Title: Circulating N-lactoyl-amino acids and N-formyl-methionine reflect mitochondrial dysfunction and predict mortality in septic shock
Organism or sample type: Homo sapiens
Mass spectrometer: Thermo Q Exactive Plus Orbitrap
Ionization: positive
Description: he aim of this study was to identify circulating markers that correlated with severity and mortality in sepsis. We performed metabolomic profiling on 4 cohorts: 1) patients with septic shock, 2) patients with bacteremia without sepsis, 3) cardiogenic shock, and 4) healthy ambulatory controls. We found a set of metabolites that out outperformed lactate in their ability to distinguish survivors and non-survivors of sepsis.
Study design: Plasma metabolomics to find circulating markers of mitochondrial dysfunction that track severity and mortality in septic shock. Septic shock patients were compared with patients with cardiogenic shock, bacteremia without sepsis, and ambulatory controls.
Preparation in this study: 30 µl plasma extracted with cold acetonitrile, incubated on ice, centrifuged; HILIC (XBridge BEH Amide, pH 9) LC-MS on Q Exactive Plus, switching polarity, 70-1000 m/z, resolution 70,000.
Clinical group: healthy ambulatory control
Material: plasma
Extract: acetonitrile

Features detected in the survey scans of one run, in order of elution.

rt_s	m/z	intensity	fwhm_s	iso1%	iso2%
305	418.131	2.6e5	8	-	-
305	161.033	2.3e5	5	-	-
305	232.129	2.0e5	9	-	-
305	98.035	2.0e5	9	-	-
305	142.086	1.7e5	9	-	-
305	402.145	1.7e5	8	-	-
305	129.055	1.7e5	5	-	-
305	220.030	1.4e5	12	-	-
305	388.132	1.3e5	13	-	-
305	359.135	1.2e5	8	-	-
305	166.058	1.2e5	8	-	-
305	219.019	1.2e5	7	-	-
305	385.148	1.0e5	7	-	-
305	187.079	9.5e4	10	-	-
305	386.124	9.3e4	16	-	-
306	161.128	9.3e5	17	-	-
306	116.114	3.0e5	8	-	-
306	392.105	1.9e5	13	-	-
306	95.049	1.1e5	7	-	-
307	218.114	1.3e6	6	-	-
307	201.087	9.3e5	6	-	-
307	399.126	3.6e5	6	-	-
307	509.163	3.6e5	5	-	-
307	228.975	3.6e5	5	-	-
307	333.177	2.9e5	8	-	-
307	396.126	2.7e5	17	-	-
307	273.058	1.9e5	5	-	-
307	196.082	1.5e5	7	-	-
307	113.071	1.1e5	16	-	-
307	99.067	1.1e5	9	-	-
307	202.957	1.1e5	8	-	-
307	501.198	9.5e4	15	-	-
307	290.136	9.4e4	6	-	-
307	318.060	7.4e4	8	-	-
307	362.005	6.3e4	5	-	-
309	136.076	1.0e6	12	9	-
309	272.076	9.7e5	5	-	-
309	165.055	9.4e5	12	-	-
309	204.087	9.3e5	6	-	-
309	184.072	9.1e5	5	-	-
309	150.077	4.8e5	5	-	-
309	220.118	4.6e5	6	-	-
309	406.233	3.8e5	8	-	-
309	390.105	3.5e5	14	-	-
309	123.044	3.2e5	10	-	-
309	111.055	3.1e5	16	-	-
309	205.097	2.8e5	13	-	-
309	186.076	2.7e5	5	-	-
309	221.113	2.5e5	6	-	-
309	119.049	2.2e5	10	-	-
309	96.044	2.2e5	8	-	-
309	87.044	2.2e5	8	-	-
309	394.170	2.1e5	5	-	-
309	247.060	1.9e5	10	-	-
309	205.137	1.7e5	6	-	-
309	160.060	1.6e5	8	-	-
309	217.118	1.5e5	16	-	-
309	126.055	1.4e5	15	-	-
309	207.066	1.3e5	12	-	-
309	239.091	1.3e5	15	-	-
309	163.035	1.2e5	7	-	-
309	178.071	1.0e5	10	-	-
309	305.083	1.0e5	7	-	-
309	133.105	9.3e4	14	-	-
309	121.012	9.3e4	6	-	-
309	224.043	8.2e4	10	-	-
309	314.147	5.9e4	18	-	-
310	161.092	1.2e6	6	-	-
310	145.050	1.2e6	10	-	-
310	175.071	9.2e5	5	-	-
310	89.042	8.5e5	7	-	-
310	158.045	7.4e5	5	-	-
310	150.058	7.3e5	12	-	-
310	151.070	6.5e5	7	-	-
310	163.060	6.5e5	7	-	-
310	97.028	6.4e5	8	-	-
310	184.133	5.0e5	7	-	-
310	144.066	3.4e5	16	-	-
310	174.957	2.9e5	8	-	-
310	233.150	2.7e5	5	-	-
310	203.114	2.7e5	7	-	-
310	169.080	2.6e5	7	-	-
310	246.145	2.6e5	6	-	-
310	133.032	2.2e5	9	-	-
310	109.029	2.0e5	9	-	-
310	139.988	2.0e5	12	-	-
310	396.150	1.9e5	7	-	-
310	123.055	1.8e5	7	-	-
310	88.039	1.7e5	12	-	-
310	302.073	1.6e5	9	-	-
310	392.166	1.6e5	8	-	-
310	386.146	1.4e5	8	-	-
310	334.093	1.4e5	7	-	-
310	203.068	1.3e5	8	-	-
310	387.187	1.1e5	8	-	-
310	519.101	9.2e4	5	-	-
310	206.122	9.1e4	10	-	-
310	222.968	8.7e4	7	-	-
310	203.020	7.9e4	9	-	-
310	340.113	7.4e4	7	-	-
311	147.076	5.4e5	17	-	-
311	458.202	5.3e5	3	-	-
311	127.039	5.2e5	9	-	-
311	168.096	4.4e5	12	-	-
311	102.045	3.6e5	7	-	-
311	365.105	3.5e5	6	-	-
311	371.125	3.5e5	6	-	-
311	84.044	2.4e5	22	-	-
311	133.059	2.3e5	7	-	-
311	239.106	2.0e5	10	-	-
311	273.108	1.9e5	5	-	-
311	185.103	1.5e5	8	-	-
311	147.044	1.5e5	12	-	-
311	99.044	1.4e5	8	-	-
311	150.086	1.2e5	12	-	-
311	156.991	1.1e5	7	-	-
312	132.066	1.2e6	3	-	-
312	205.057	1.1e6	15	-	-
312	162.076	9.9e5	18	7	-
312	225.047	8.4e5	14	-	-
312	80.050	7.7e5	12	-	-
312	203.045	7.5e5	10	-	-
312	203.043	7.4e5	14	-	-
312	463.157	6.0e5	5	-	-
312	317.056	5.4e5	12	-	-
312	130.050	5.1e5	19	-	-
312	269.074	4.8e5	6	-	-
312	111.020	4.3e5	7	-	-
312	209.063	4.1e5	13	-	-
312	209.065	3.9e5	9	-	-
312	169.061	3.4e5	20	-	-
312	218.139	3.4e5	6	-	-
312	159.076	3.4e5	9	-	-
312	120.081	2.8e5	17	-	-
312	315.082	2.3e5	5	-	-
312	477.173	2.2e5	5	-	-
312	160.025	2.0e5	8	-	-
312	483.147	1.9e5	8	-	-
312	291.119	1.9e5	6	-	-
312	146.980	1.9e5	13	-	-
312	339.038	1.8e5	8	-	-
312	259.093	1.8e5	5	-	-
312	188.071	1.8e5	13	-	-
312	203.150	1.4e5	9	-	-
312	215.983	1.3e5	8	-	-
312	145.061	1.3e5	5	-	-
312	293.099	1.1e5	6	-	-
312	112.018	1.1e5	7	-	-
312	222.044	9.4e4	10	-	-
312	98.071	8.5e4	15	-	-
312	76.039	7.7e4	11	-	-
312	418.156	7.4e4	13	-	-
312	215.103	7.1e4	7	-	-
312	148.061	5.7e4	9	-	-
313	391.101	1.2e6	15	-	-
313	281.113	1.1e6	5	-	-
313	397.122	1.1e6	14	-	-
313	184.094	9.7e5	3	-	-
313	194.118	6.2e5	23	11	-
313	221.063	4.0e5	15	-	-
313	144.982	3.3e5	13	-	-
313	403.142	3.2e5	14	-	-
313	105.068	2.9e5	6	-	-
313	165.058	2.9e5	5	-	-
313	285.116	2.7e5	5	-	-
313	203.066	2.6e5	13	-	-
313	224.113	2.6e5	22	-	-
313	188.092	2.3e5	9	-	-
313	227.083	2.1e5	16	-	-
313	390.138	2.0e5	12	-	-
313	203.102	1.8e5	16	-	-
313	415.132	1.6e5	9	-	-
313	232.118	1.3e5	7	-	-
313	128.107	1.2e5	32	-	-
313	203.035	1.2e5	9	-	-
313	409.112	1.1e5	8	-	-
314	280.160	1.1e6	6	18	-
314	283.140	1.0e6	5	-	-
314	164.092	7.3e5	7	-	-
314	344.207	4.5e5	6	-	-
314	307.026	3.3e5	6	-	-
314	202.069	2.5e5	9	-	-
314	289.089	2.4e5	5	-	-
314	261.088	2.4e5	13	-	-
314	321.081	2.2e5	5	-	-
314	254.100	2.2e5	6	-	-
314	163.110	1.9e5	5	-	-
314	242.113	1.9e5	6	-	-
314	208.088	1.7e5	6	-	-
314	407.075	1.4e5	13	-	-
314	313.046	1.3e5	8	-	-
314	224.095	1.2e5	16	-	-
314	279.158	8.5e4	8	-	-
314	158.118	6.5e4	9	-	-
314	154.060	5.8e4	11	-	-
316	308.141	1.4e6	4	-	-
316	350.154	1.1e6	5	12	-
316	128.071	9.6e5	7	-	-
316	146.092	9.4e5	6	-	-
316	114.066	8.8e5	26	-	-
